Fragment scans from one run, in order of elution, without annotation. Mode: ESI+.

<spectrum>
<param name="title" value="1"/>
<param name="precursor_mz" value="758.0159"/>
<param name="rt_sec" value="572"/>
<productMz>89.064 129.093 133.089 145.123 147.103 161.118 165.103 177.114 186.123 191.129 199.095 205.144 215.145 235.151 273.188 389.248 447.284 758.015</productMz>
<rel_int>27 18 100 22 53 18 27 43 45 44 20 40 23 22 20 23 20 34</rel_int>
</spectrum>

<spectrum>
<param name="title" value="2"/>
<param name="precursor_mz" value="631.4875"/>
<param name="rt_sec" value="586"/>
<productMz>103.015 121.101 122.068 131.111 158.966 164.081 226.948 261.110 321.236 322.242 333.235 334.238 349.082 400.267 429.290 463.245 629.422 629.472</productMz>
<rel_int>4 4 4 4 12 4 13 6 51 13 100 18 4 5 4 5 4 4</rel_int>
</spectrum>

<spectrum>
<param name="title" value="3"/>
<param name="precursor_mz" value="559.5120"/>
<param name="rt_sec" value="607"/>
<productMz>80.954 82.950 90.982 149.018 158.970 175.038 176.072 184.872 226.950 240.920 242.914 263.037 308.904 330.886 392.048 398.367 398.881 559.517</productMz>
<rel_int>4 3 4 4 5 3 4 4 12 11 5 4 9 6 5 3 3 100</rel_int>
</spectrum>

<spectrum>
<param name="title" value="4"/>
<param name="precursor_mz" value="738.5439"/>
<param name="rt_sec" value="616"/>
<productMz>87.048 103.081 115.075 117.097 133.086 145.128 175.138 177.112 179.118 186.124 191.131 199.095 215.143 226.951 233.173 317.202 469.323 738.542</productMz>
<rel_int>11 9 9 8 11 9 7 20 8 9 14 10 9 19 11 7 7 100</rel_int>
</spectrum>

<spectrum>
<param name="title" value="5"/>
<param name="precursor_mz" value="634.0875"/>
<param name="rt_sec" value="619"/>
<productMz>93.071 117.091 137.060 151.073 158.964 164.915 226.951 231.056 239.051 261.948 291.237 362.920 430.905 444.314 497.299 576.993 631.451 631.491</productMz>
<rel_int>5 4 5 6 13 6 100 4 4 5 5 17 6 5 5 4 6 18</rel_int>
</spectrum>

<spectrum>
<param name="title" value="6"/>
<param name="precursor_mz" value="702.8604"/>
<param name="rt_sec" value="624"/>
<productMz>158.966 177.113 191.130 223.141 226.952 228.954 237.110 294.937 331.206 342.230 346.689 362.916 371.238 417.234 430.907 447.289 574.390 679.470</productMz>
<rel_int>27 7 11 7 100 7 7 9 7 7 8 26 8 9 15 9 7 8</rel_int>
</spectrum>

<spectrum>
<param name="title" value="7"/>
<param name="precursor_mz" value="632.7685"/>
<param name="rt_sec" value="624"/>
<productMz>115.088 137.062 158.966 175.135 205.003 215.143 226.951 233.170 294.934 329.231 362.919 387.179 388.246 405.232 430.912 445.275 563.377 630.501</productMz>
<rel_int>6 8 11 7 6 6 100 6 10 6 23 6 8 6 17 8 6 6</rel_int>
</spectrum>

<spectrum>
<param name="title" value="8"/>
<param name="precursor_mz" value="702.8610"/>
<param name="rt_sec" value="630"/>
<productMz>103.020 117.095 123.039 137.061 158.968 175.133 226.951 245.172 264.260 351.227 361.106 362.926 371.246 387.230 430.917 447.302 448.286 621.432</productMz>
<rel_int>7 7 7 7 18 6 100 6 10 7 8 15 10 8 11 16 8 8</rel_int>
</spectrum>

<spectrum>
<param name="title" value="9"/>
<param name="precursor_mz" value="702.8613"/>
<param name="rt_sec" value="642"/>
<productMz>117.092 123.046 133.088 158.964 203.168 226.951 233.179 270.981 294.934 313.199 362.924 389.252 391.250 408.763 445.277 447.295 505.338 531.477</productMz>
<rel_int>6 7 6 11 4 100 4 5 6 5 16 9 5 4 5 6 6 5</rel_int>
</spectrum>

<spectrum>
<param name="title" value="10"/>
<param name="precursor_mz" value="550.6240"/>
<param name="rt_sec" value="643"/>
<productMz>90.979 95.092 111.039 123.047 158.106 161.034 163.097 165.090 173.114 209.110 237.102 240.920 241.899 263.078 275.048 298.338 322.859 550.624</productMz>
<rel_int>7 5 4 7 4 5 5 5 4 4 7 5 4 4 5 7 4 100</rel_int>
</spectrum>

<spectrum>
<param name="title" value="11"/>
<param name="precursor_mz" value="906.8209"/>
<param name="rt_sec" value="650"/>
<productMz>89.066 90.980 133.087 135.006 137.060 158.965 226.952 227.952 237.104 270.976 294.940 362.924 430.913 498.891 566.886 873.611 874.109 874.609</productMz>
<rel_int>8 5 6 9 4 11 100 6 6 6 10 60 46 7 6 19 19 6</rel_int>
</spectrum>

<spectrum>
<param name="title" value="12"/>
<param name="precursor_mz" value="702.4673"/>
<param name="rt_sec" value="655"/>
<productMz>117.091 122.074 157.127 175.130 215.144 226.950 227.952 244.167 255.158 294.937 296.998 362.924 430.915 431.926 432.913 471.227 505.320 563.371</productMz>
<rel_int>18 8 11 9 8 100 6 11 6 17 10 54 45 8 8 6 6 13</rel_int>
</spectrum>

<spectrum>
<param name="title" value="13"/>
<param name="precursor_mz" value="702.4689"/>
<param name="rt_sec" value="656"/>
<productMz>158.968 175.136 191.133 207.145 226.953 227.957 233.176 273.185 293.141 294.939 295.933 362.923 363.925 430.913 447.285 498.912 505.328 679.455</productMz>
<rel_int>7 14 6 6 100 6 10 6 6 21 8 39 6 59 8 10 7 6</rel_int>
</spectrum>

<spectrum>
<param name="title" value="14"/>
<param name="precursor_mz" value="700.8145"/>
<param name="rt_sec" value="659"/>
<productMz>108.088 117.088 133.090 158.970 177.116 186.134 226.951 233.175 244.165 266.178 267.168 270.979 294.942 331.211 362.925 430.913 497.292 563.381</productMz>
<rel_int>7 8 10 10 8 11 98 10 9 14 8 8 17 9 47 100 9 7</rel_int>
</spectrum>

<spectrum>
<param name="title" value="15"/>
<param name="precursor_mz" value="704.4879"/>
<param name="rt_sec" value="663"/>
<productMz>158.964 186.124 226.952 233.180 247.835 294.938 298.024 298.974 361.266 362.925 430.912 432.266 453.059 498.904 621.412 636.490 645.396 702.603</productMz>
<rel_int>7 8 100 8 5 19 7 5 5 46 35 5 5 9 6 5 9 5</rel_int>
</spectrum>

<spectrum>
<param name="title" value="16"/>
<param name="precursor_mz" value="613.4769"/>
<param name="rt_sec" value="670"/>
<productMz>123.043 135.006 158.967 167.036 193.084 197.083 202.992 209.107 226.953 267.113 270.979 273.069 283.268 336.924 341.152 343.224 611.575 613.479</productMz>
<rel_int>4 14 8 3 3 4 5 3 4 3 5 4 7 3 4 6 3 100</rel_int>
</spectrum>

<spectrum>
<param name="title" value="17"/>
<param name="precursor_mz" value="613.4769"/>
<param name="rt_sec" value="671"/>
<productMz>132.988 135.005 135.123 158.964 173.021 193.080 226.946 237.109 251.125 270.978 283.261 295.144 312.180 345.042 367.168 479.079 555.403 613.476</productMz>
<rel_int>1 7 1 2 1 1 1 1 1 3 2 1 1 1 1 1 1 100</rel_int>
</spectrum>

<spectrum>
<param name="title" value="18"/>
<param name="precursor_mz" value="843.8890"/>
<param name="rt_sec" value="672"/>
<productMz>90.983 158.967 193.136 209.075 226.951 227.952 246.162 252.017 259.166 270.973 285.104 337.101 362.930 425.220 543.940 752.779 760.793 840.354</productMz>
<rel_int>6 18 4 4 100 10 4 4 8 10 4 4 6 5 4 4 4 4</rel_int>
</spectrum>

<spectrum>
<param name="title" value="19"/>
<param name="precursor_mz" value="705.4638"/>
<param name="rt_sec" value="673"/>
<productMz>158.964 162.999 173.018 213.101 226.950 227.952 251.125 294.954 298.877 298.970 315.149 325.200 337.275 351.168 362.917 637.476 638.476 639.468</productMz>
<rel_int>7 7 8 5 65 12 7 6 5 6 8 8 7 6 6 100 46 18</rel_int>
</spectrum>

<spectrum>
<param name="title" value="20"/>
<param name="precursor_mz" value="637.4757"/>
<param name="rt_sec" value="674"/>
<productMz>90.980 123.035 158.963 177.059 180.110 188.938 193.084 195.094 226.949 237.111 270.974 283.258 305.177 311.294 357.041 358.211 359.249 362.914</productMz>
<rel_int>19 6 35 6 7 6 8 7 100 8 7 11 6 16 6 6 9 8</rel_int>
</spectrum>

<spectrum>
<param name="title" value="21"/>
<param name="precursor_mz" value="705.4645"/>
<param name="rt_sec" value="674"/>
<productMz>90.981 158.962 205.085 215.147 226.948 294.935 298.963 335.254 337.269 351.121 362.923 430.907 435.185 467.313 637.469 638.478 639.479 703.520</productMz>
<rel_int>6 7 3 3 37 6 3 9 4 3 11 4 3 3 100 36 12 3</rel_int>
</spectrum>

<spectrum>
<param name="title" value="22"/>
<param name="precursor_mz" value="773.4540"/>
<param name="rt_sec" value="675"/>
<productMz>90.980 137.058 158.969 169.084 177.110 203.027 226.948 245.161 251.094 270.984 283.108 298.964 303.225 362.921 430.916 637.466 638.476 639.468</productMz>
<rel_int>5 6 8 5 11 6 56 5 6 6 6 6 7 14 7 100 35 14</rel_int>
</spectrum>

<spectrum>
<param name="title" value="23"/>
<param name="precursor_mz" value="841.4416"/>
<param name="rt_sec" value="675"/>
<productMz>90.980 117.098 158.964 159.968 165.105 226.947 267.117 270.973 277.173 294.941 323.135 362.920 425.233 430.907 437.226 498.896 634.868 637.477</productMz>
<rel_int>5 6 26 3 3 100 4 4 3 6 4 19 4 21 3 7 4 6</rel_int>
</spectrum>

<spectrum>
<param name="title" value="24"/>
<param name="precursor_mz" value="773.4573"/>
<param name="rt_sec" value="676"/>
<productMz>193.132 203.158 226.949 247.192 279.149 294.934 298.026 352.897 362.918 369.008 416.907 425.147 434.323 465.278 537.345 637.474 638.471 639.488</productMz>
<rel_int>6 6 100 5 6 7 6 6 41 8 6 6 5 6 5 33 21 5</rel_int>
</spectrum>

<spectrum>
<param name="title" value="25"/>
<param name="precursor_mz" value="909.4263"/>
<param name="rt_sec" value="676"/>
<productMz>158.971 163.139 177.108 226.946 249.210 257.028 257.145 294.924 333.124 359.920 362.916 393.249 430.907 491.268 498.886 566.876 599.459 826.843</productMz>
<rel_int>8 6 5 100 5 5 8 5 5 5 13 5 15 5 6 9 5 5</rel_int>
</spectrum>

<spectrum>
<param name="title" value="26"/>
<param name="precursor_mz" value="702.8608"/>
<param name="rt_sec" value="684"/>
<productMz>145.020 158.966 181.087 216.921 217.040 226.948 235.150 237.107 267.989 294.932 355.167 362.917 430.909 432.972 460.197 637.461 645.369 699.589</productMz>
<rel_int>3 13 8 3 3 100 4 3 3 4 4 18 6 3 3 3 4 3</rel_int>
</spectrum>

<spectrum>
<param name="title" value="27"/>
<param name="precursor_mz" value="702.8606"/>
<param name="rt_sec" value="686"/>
<productMz>87.065 135.012 135.044 158.963 162.050 177.111 177.129 186.123 215.063 226.949 227.958 255.110 257.133 276.165 306.212 311.137 362.918 363.935</productMz>
<rel_int>4 5 4 14 5 5 4 4 4 100 4 5 7 4 4 4 14 4</rel_int>
</spectrum>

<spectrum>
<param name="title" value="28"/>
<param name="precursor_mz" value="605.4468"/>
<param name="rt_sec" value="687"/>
<productMz>157.130 184.900 197.109 200.952 221.034 237.108 237.144 251.108 282.151 293.130 316.082 325.209 333.106 343.219 345.132 380.868 410.938 605.448</productMz>
<rel_int>3 3 3 4 2 3 2 3 2 2 2 3 3 4 2 2 3 100</rel_int>
</spectrum>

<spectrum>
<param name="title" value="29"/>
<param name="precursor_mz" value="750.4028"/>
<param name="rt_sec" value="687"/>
<productMz>135.005 144.079 157.127 192.112 198.955 226.950 227.959 245.069 265.107 270.973 319.166 352.191 362.926 453.213 709.373 710.374 711.373 712.382</productMz>
<rel_int>11 4 4 4 4 8 4 5 5 7 4 5 7 4 100 22 40 11</rel_int>
</spectrum>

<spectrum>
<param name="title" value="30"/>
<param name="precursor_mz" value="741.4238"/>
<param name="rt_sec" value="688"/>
<productMz>133.088 179.068 193.131 200.145 200.952 219.059 226.949 235.160 237.103 311.155 341.150 414.293 605.445 606.448 607.454 673.457 683.608 737.508</productMz>
<rel_int>3 3 3 3 4 3 17 3 3 3 3 3 100 51 12 3 3 5</rel_int>
</spectrum>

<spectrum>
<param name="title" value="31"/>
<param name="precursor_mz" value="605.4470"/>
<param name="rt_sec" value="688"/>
<productMz>90.978 103.019 117.061 130.969 165.092 179.026 209.033 209.075 262.224 274.061 314.217 325.206 343.219 345.168 389.260 435.197 474.389 605.446</productMz>
<rel_int>2 2 2 2 2 2 2 2 2 2 2 5 5 2 2 2 2 100</rel_int>
</spectrum>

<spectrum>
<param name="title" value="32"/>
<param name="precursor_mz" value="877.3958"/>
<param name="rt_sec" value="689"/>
<productMz>176.043 201.048 213.107 226.944 233.196 237.164 267.116 311.139 393.200 472.907 505.016 605.450 606.449 607.456 673.435 741.409 840.563 875.660</productMz>
<rel_int>4 5 6 11 14 5 4 4 5 5 4 100 58 12 9 11 4 5</rel_int>
</spectrum>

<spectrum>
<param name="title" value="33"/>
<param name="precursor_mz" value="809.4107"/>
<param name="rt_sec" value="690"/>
<productMz>158.969 176.040 177.117 199.099 203.023 204.170 209.065 210.109 226.959 233.152 292.167 491.342 605.449 606.453 607.456 670.406 673.433 741.422</productMz>
<rel_int>4 4 3 5 4 3 3 4 8 4 3 3 100 28 12 3 4 6</rel_int>
</spectrum>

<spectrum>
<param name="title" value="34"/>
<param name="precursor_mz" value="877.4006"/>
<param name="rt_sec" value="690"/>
<productMz>145.124 191.137 195.101 200.951 226.949 233.193 315.006 353.189 387.227 399.166 582.295 605.449 606.453 607.461 679.448 686.889 741.420 875.672</productMz>
<rel_int>5 8 8 8 16 7 5 5 5 5 6 100 36 9 6 5 8 9</rel_int>
</spectrum>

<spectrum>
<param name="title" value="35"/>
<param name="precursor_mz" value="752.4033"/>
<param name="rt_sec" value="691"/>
<productMz>136.008 168.146 176.066 210.082 221.112 226.950 273.992 340.983 342.217 437.227 459.882 479.263 504.314 709.376 710.381 711.379 712.380 713.387</productMz>
<rel_int>3 4 3 4 5 6 4 4 4 5 4 4 4 100 43 59 21 4</rel_int>
</spectrum>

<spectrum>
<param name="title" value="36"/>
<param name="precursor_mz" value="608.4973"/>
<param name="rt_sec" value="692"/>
<productMz>123.046 135.002 176.060 181.083 192.075 195.097 200.952 221.125 235.137 245.071 270.975 328.261 353.151 371.234 393.332 605.448 606.454 608.501</productMz>
<rel_int>4 10 3 4 3 5 18 3 4 3 7 12 4 5 3 35 23 100</rel_int>
</spectrum>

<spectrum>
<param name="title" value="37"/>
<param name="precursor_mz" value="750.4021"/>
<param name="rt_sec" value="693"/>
<productMz>133.094 158.966 173.153 175.133 177.123 179.115 226.951 268.990 270.977 338.999 349.177 479.280 581.379 709.381 710.384 711.378 712.367 712.426</productMz>
<rel_int>9 5 5 5 5 5 11 5 11 10 7 6 4 100 60 46 7 6</rel_int>
</spectrum>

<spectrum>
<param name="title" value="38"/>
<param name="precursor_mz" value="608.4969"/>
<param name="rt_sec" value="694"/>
<productMz>123.043 133.065 135.004 195.095 200.954 223.130 226.955 270.977 303.232 306.275 307.295 328.260 407.213 470.187 543.395 605.443 606.453 608.501</productMz>
<rel_int>2 2 4 2 8 2 4 6 2 8 2 5 2 2 2 12 10 100</rel_int>
</spectrum>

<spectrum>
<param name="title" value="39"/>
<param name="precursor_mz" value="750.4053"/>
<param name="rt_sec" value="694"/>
<productMz>89.067 105.093 135.004 158.974 177.106 213.112 216.923 221.147 226.955 279.157 341.027 430.269 617.510 695.348 709.380 710.378 711.373 712.365</productMz>
<rel_int>6 6 10 7 6 11 10 6 15 6 8 6 6 6 100 44 47 11</rel_int>
</spectrum>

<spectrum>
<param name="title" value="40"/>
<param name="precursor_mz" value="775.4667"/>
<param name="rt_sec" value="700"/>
<productMz>123.045 158.016 158.959 173.115 183.104 226.950 288.184 298.020 298.976 325.211 362.916 371.247 409.426 433.220 639.497 640.506 641.512 670.651</productMz>
<rel_int>5 5 9 5 5 21 6 6 5 9 7 7 6 5 100 41 10 5</rel_int>
</spectrum>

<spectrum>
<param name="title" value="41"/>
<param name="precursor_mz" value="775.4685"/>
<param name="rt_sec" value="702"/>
<productMz>158.963 177.118 193.083 202.118 216.134 226.950 229.006 272.113 367.186 381.097 438.213 467.302 577.694 639.499 640.495 641.501 643.533 773.442</productMz>
<rel_int>18 6 8 7 6 24 8 7 6 6 6 7 7 100 43 13 6 7</rel_int>
</spectrum>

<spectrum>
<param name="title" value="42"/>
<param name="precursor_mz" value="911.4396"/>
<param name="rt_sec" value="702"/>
<productMz>104.994 158.965 159.040 226.951 227.952 237.117 251.170 294.936 323.101 337.029 362.924 399.022 439.203 495.125 639.492 712.661 730.699 909.725</productMz>
<rel_int>4 24 4 100 5 5 4 10 4 4 15 5 6 4 8 5 4 6</rel_int>
</spectrum>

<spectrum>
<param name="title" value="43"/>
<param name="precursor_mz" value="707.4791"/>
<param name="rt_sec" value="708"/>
<productMz>90.982 123.117 193.083 303.232 337.274 359.256 551.332 607.383 639.416 639.495 640.499 641.501</productMz>
<rel_int>6 2 2 2 6 4 3 2 3 100 41 11</rel_int>
</spectrum>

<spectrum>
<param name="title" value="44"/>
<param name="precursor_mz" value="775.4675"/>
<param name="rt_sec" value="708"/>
<productMz>90.980 145.094 156.990 163.003 193.083 204.069 226.955 244.975 273.101 337.277 360.262 431.265 540.287 573.518 639.494 640.499 641.500 642.497</productMz>
<rel_int>2 2 3 3 2 3 4 2 2 2 3 2 3 2 100 32 16 3</rel_int>
</spectrum>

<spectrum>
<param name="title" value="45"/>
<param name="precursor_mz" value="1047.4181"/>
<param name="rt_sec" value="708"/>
<productMz>158.965 217.148 226.953 228.951 239.994 294.939 317.059 353.027 362.926 363.926 381.184 429.094 430.910 431.168 431.241 433.141 521.399 909.764</productMz>
<rel_int>5 3 100 7 4 20 5 3 35 4 3 3 33 5 3 3 4 4</rel_int>
</spectrum>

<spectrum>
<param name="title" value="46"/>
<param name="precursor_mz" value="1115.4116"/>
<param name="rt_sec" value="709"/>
<productMz>226.952 288.686 362.927 363.166 364.943 430.919 431.947 469.253 495.299 498.899 569.232 582.396</productMz>
<rel_int>99 7 100 6 8 45 9 6 7 19 6 7</rel_int>
</spectrum>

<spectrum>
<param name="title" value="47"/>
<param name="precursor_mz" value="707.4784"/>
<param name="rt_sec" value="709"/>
<productMz>90.981 177.112 337.274 359.262 639.496 640.499 641.505</productMz>
<rel_int>3 2 2 5 100 44 10</rel_int>
</spectrum>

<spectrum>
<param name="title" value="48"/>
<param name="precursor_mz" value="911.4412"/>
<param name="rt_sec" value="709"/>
<productMz>158.966 226.952 227.954 228.952 294.937 639.495</productMz>
<rel_int>13 100 4 2 13 4</rel_int>
</spectrum>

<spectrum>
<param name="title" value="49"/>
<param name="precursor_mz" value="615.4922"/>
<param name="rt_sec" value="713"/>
<productMz>132.991 173.078 175.035 185.986 189.043 226.950 252.083 270.972 303.125 305.216 324.085 337.188 342.023 344.189 365.168 525.840 613.538 615.491</productMz>
<rel_int>6 7 6 8 7 7 6 6 7 6 6 6 7 6 6 6 5 100</rel_int>
</spectrum>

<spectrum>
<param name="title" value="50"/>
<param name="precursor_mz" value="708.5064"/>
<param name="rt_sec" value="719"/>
<productMz>196.054 226.957 251.128 439.170 495.264 496.275 551.329 552.330 553.330 607.388 608.393 609.407 639.501 640.494 641.507 663.458 664.462 705.513</productMz>
<rel_int>6 13 13 6 100 33 89 29 8 96 55 6 56 19 7 75 32 7</rel_int>
</spectrum>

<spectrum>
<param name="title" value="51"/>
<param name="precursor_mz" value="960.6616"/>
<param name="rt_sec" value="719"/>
<productMz>165.055 226.951 235.120 291.160 293.133 294.133 294.940 295.152 296.155 297.133 298.972 299.109 351.251 353.194 354.995 685.438 686.429 713.891</productMz>
<rel_int>5 80 4 5 5 7 27 100 12 12 4 5 5 5 5 14 5 4</rel_int>
</spectrum>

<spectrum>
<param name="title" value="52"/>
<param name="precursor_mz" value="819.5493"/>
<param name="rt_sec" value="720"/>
<productMz>89.064 157.124 159.113 159.159 177.105 191.128 219.162 226.954 230.150 247.052 296.027 362.926 430.927 663.447 685.434 686.440 687.451 709.125</productMz>
<rel_int>4 4 4 4 5 4 5 12 4 4 4 4 4 4 100 25 11 4</rel_int>
</spectrum>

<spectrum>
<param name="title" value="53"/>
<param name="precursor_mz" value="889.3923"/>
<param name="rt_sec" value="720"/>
<productMz>129.091 158.966 178.130 213.119 225.108 226.953 229.067 229.147 244.132 251.181 257.139 305.186 379.287 494.268 505.234 595.494 685.426 753.192</productMz>
<rel_int>6 45 5 7 8 100 11 8 5 7 6 7 5 6 6 5 13 6</rel_int>
</spectrum>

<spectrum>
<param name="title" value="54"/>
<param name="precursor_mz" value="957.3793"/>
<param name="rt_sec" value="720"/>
<productMz>158.967 177.109 200.951 226.951 291.124 291.202 293.137 293.173 294.943 295.152 296.154 297.121 308.988 362.930 473.256 557.181 685.432 686.459</productMz>
<rel_int>8 5 5 100 6 6 37 18 19 73 6 6 5 6 7 5 13 8</rel_int>
</spectrum>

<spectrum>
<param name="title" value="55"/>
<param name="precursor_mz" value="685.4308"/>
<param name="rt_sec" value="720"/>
<productMz>685.437</productMz>
<rel_int>100</rel_int>
</spectrum>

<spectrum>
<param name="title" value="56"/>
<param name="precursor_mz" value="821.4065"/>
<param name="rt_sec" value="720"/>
<productMz>158.099 158.971 159.143 175.039 199.093 219.023 226.953 244.171 247.239 270.979 283.170 287.059 448.295 685.374 685.437 686.442 687.450 754.548</productMz>
<rel_int>4 4 3 4 3 3 8 3 3 4 4 4 3 8 100 37 12 3</rel_int>
</spectrum>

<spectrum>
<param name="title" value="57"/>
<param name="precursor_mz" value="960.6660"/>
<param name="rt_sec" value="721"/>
<productMz>162.999 226.953 227.954 237.111 293.128 294.170 294.937 295.111 295.154 296.152 297.129 297.165 299.145 299.216 685.364 685.426 685.458 686.446</productMz>
<rel_int>5 59 5 7 6 5 38 16 100 19 11 7 6 6 5 11 9 5</rel_int>
</spectrum>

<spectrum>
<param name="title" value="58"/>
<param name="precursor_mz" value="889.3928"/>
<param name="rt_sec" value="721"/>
<productMz>90.981 101.094 147.009 158.965 162.975 207.142 209.087 223.090 226.951 227.950 235.097 271.055 295.148 358.200 359.097 529.260 616.967 685.449</productMz>
<rel_int>13 4 4 45 4 5 5 4 100 8 4 4 5 4 4 4 4 5</rel_int>
</spectrum>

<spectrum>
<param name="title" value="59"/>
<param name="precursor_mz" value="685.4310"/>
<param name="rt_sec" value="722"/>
<productMz>685.436</productMz>
<rel_int>100</rel_int>
</spectrum>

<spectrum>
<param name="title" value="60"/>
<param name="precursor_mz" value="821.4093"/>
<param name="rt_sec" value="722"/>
<productMz>79.061 89.068 99.084 123.046 186.132 199.097 226.953 231.054 236.041 320.255 347.054 362.934 446.934 522.962 683.376 685.439 686.437 687.450</productMz>
<rel_int>6 11 4 4 5 7 13 6 4 4 5 7 4 4 4 100 49 15</rel_int>
</spectrum>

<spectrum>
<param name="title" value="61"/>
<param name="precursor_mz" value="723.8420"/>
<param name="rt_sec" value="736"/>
<productMz>117.096 135.003 153.022 157.124 175.118 186.122 197.115 199.096 213.113 231.069 233.176 253.111 315.011 380.740 390.249 505.329 685.438 686.436</productMz>
<rel_int>6 4 5 9 6 5 10 11 11 5 6 8 6 5 5 6 100 33</rel_int>
</spectrum>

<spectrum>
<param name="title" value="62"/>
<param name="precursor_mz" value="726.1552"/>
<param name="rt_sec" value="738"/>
<productMz>208.048 215.139 215.165 226.949 233.075 244.167 267.116 311.162 383.083 430.914 455.225 505.339 525.374 623.096 685.437 686.443 687.449 723.328</productMz>
<rel_int>4 8 5 8 4 5 4 4 4 6 5 6 4 4 100 76 20 4</rel_int>
</spectrum>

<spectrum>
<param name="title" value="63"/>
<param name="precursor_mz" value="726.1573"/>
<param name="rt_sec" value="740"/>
<productMz>115.078 157.105 175.137 179.115 186.136 205.152 217.099 226.956 244.176 297.135 342.722 431.105 447.294 452.166 685.437 686.437 687.456 723.355</productMz>
<rel_int>6 4 12 5 5 4 4 10 9 6 4 4 8 4 100 54 10 4</rel_int>
</spectrum>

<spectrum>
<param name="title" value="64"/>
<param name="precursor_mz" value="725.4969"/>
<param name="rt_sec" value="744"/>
<productMz>135.007 163.073 186.130 226.952 237.109 291.219 315.007 335.213 353.154 381.180 383.168 385.192 520.952 587.329 685.438 686.442 687.450 723.376</productMz>
<rel_int>5 4 6 5 6 4 5 4 4 5 4 4 4 4 100 38 12 4</rel_int>
</spectrum>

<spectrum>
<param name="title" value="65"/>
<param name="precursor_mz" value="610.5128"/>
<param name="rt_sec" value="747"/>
<productMz>133.092 135.002 135.054 158.971 162.992 186.998 200.951 226.950 270.979 283.263 307.153 317.262 336.919 341.158 455.348 607.467 608.453 610.516</productMz>
<rel_int>8 24 8 8 7 7 8 8 14 8 7 7 9 7 6 23 8 100</rel_int>
</spectrum>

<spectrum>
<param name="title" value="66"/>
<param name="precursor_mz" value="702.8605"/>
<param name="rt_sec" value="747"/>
<productMz>122.080 137.057 158.929 158.970 209.079 210.075 221.126 226.953 251.119 258.140 279.119 309.159 362.926 430.920 433.317 439.209 479.160 524.959</productMz>
<rel_int>6 9 6 30 6 6 6 100 6 6 6 5 21 7 6 7 7 6</rel_int>
</spectrum>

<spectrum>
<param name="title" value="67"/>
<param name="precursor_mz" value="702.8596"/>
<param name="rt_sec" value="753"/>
<productMz>131.108 132.110 137.060 158.966 160.038 162.053 186.127 197.078 215.043 226.952 230.984 294.947 295.152 298.960 307.149 362.927 371.096 393.256</productMz>
<rel_int>6 7 7 17 7 6 6 9 6 100 8 8 6 7 12 25 6 6</rel_int>
</spectrum>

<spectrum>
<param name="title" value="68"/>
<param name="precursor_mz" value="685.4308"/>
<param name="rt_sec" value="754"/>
<productMz>123.048 193.084 197.081 220.056 225.071 226.915 237.142 251.130 255.020 274.978 319.057 337.019 341.191 411.201 447.292 558.526 615.502 685.438</productMz>
<rel_int>6 7 5 4 4 4 5 11 5 5 5 5 6 8 6 5 4 100</rel_int>
</spectrum>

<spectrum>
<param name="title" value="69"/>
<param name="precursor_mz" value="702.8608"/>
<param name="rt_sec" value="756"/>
<productMz>135.006 158.964 181.089 207.005 224.972 226.950 235.164 252.133 257.078 285.072 319.259 328.019 362.925 377.085 419.234 430.919 569.341 613.000</productMz>
<rel_int>6 22 11 5 5 100 5 5 5 5 5 5 16 5 5 6 5 5</rel_int>
</spectrum>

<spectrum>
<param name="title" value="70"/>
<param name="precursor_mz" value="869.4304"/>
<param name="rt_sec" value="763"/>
<productMz>131.112 158.965 179.071 226.951 227.954 237.108 279.120 295.134 295.162 299.200 341.156 362.885 362.932 491.266 518.346 597.485 637.201 867.656</productMz>
<rel_int>5 18 6 100 8 5 5 5 5 5 5 5 5 8 5 13 6 7</rel_int>
</spectrum>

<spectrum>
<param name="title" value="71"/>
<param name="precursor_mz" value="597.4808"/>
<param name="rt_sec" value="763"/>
<productMz>90.973 123.043 135.004 181.075 187.020 193.086 197.084 205.113 226.957 237.109 267.133 295.149 298.984 309.170 321.135 351.214 459.067 597.484</productMz>
<rel_int>2 1 1 2 1 2 1 1 3 5 1 2 1 2 2 1 1 100</rel_int>
</spectrum>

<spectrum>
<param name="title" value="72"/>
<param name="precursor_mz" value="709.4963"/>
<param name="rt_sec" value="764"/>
<productMz>87.046 132.991 133.107 135.006 150.061 158.945 215.088 239.160 253.136 276.178 295.195 495.257 607.389 641.515 642.514 643.520 663.440 706.318</productMz>
<rel_int>4 5 6 9 4 5 4 5 4 5 4 5 5 100 51 13 5 5</rel_int>
</spectrum>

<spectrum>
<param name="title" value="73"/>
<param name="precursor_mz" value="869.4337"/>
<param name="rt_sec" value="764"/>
<productMz>90.983 115.118 146.118 158.967 226.951 247.087 271.092 294.936 295.044 295.110 295.155 298.026 319.178 353.184 430.916 565.377 596.956 597.488</productMz>
<rel_int>5 3 3 20 100 4 4 9 3 5 3 4 5 4 4 3 4 11</rel_int>
</spectrum>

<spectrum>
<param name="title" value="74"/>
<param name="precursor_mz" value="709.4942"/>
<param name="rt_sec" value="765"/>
<productMz>90.983 195.129 198.182 200.952 205.106 227.088 251.095 251.121 301.056 439.190 551.340 571.037 641.391 641.509 642.516 643.474 643.513 663.464</productMz>
<rel_int>8 5 5 7 6 5 7 8 5 5 6 5 5 100 42 9 11 8</rel_int>
</spectrum>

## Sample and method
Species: Mus musculus
Mass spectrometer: maXis 4G
This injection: treatment: phenylalanocholic, leucocholic and tyrosocholic acid gavage; extract: methanol-water (7:3); material: feces; time: time point 3
Dataset: Bile acids gavage experiment
Accession: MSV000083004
